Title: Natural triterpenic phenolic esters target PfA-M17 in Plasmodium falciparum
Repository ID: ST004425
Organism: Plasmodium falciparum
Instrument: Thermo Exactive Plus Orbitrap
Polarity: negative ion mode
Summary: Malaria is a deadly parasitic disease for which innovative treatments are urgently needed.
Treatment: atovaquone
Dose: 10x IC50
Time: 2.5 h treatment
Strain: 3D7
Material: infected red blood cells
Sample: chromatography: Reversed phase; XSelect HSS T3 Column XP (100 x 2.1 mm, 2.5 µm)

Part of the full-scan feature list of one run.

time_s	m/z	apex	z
99	87.044	3.9e6	-
99	299.136	1.1e6	1
100	198.074	3.4e6	1
100	255.131	4.7e5	1
101	128.071	8.3e5	-
101	280.076	4.7e5	1
103	116.928	6.4e5	-
105	87.044	4.0e6	-
105	210.074	1.5e6	1
106	211.000	4.0e5	1
109	96.969	4.0e5	-
109	87.044	3.7e6	-
109	223.019	3.5e6	1
109	156.990	1.1e6	1
112	305.021	1.2e6	1
112	87.045	3.8e6	-
112	155.001	7.2e5	-
113	96.969	4.3e5	-
114	87.044	3.9e6	-
114	116.928	1.0e6	-
114	168.066	5.0e5	-
115	87.044	3.8e6	-
117	299.004	4.3e5	-
117	168.066	8.7e5	1
119	148.043	2.3e6	-
120	116.928	1.1e6	-
122	87.044	3.9e6	-
122	230.045	1.7e6	1
124	415.181	2.7e6	1
124	497.184	4.3e5	1
125	156.990	7.6e5	-
125	96.969	3.9e5	-
126	87.044	3.8e6	-
129	87.044	3.8e6	-
130	87.044	3.7e6	-
131	96.969	4.4e5	-
133	87.045	3.7e6	-
134	87.044	3.9e6	-
134	155.001	7.8e5	-
135	96.969	4.4e5	-
139	87.044	3.9e6	-
140	142.019	4.4e5	-
140	96.969	4.6e5	-
142	87.044	3.9e6	-
144	249.977	5.5e5	-
144	158.938	3.9e5	-
144	217.002	1.9e6	-
146	116.928	1.4e6	-
146	130.087	5.2e5	-
147	87.045	3.7e6	-
149	87.044	3.8e6	-
150	131.090	1.5e6	-
150	87.044	3.4e6	-
151	283.162	1.3e6	1
152	294.092	5.2e5	1
153	87.044	3.5e6	-
153	131.090	2.8e6	1
153	226.074	5.4e5	-
156	253.085	5.0e5	-
159	253.085	2.1e6	1
160	87.044	3.7e6	-
160	156.990	4.5e5	-
160	96.969	4.2e5	-
163	150.041	6.3e5	1
163	387.115	2.0e6	1
164	409.097	3.8e5	-
165	131.090	3.4e6	1
165	283.162	1.4e6	1
165	226.074	6.7e5	1
165	213.093	3.8e5	1
165	131.090	3.1e6	1
166	96.969	3.7e5	-
167	96.969	3.9e5	-
168	333.141	4.9e5	1
170	262.068	1.4e6	1
173	135.030	4.0e5	-
174	87.044	3.6e6	-
175	155.001	6.9e5	-
176	87.045	3.6e6	-
177	96.969	4.3e5	-
178	87.044	3.5e6	-
178	217.033	8.7e5	1
180	87.045	3.4e6	-
181	87.045	3.4e6	-
183	96.969	4.3e5	-
184	87.044	3.7e6	-
188	87.044	3.6e6	-
189	201.024	5.9e5	1
189	96.969	4.2e5	-
192	87.045	3.5e6	-
192	217.002	2.1e6	-
192	223.019	1.2e6	-
192	155.001	8.0e5	-
192	232.974	4.2e5	1
192	305.021	3.7e5	-
193	87.044	3.6e6	-
196	87.044	3.5e6	-
197	155.001	8.0e5	-
199	249.977	6.1e5	-
200	87.044	3.5e6	-
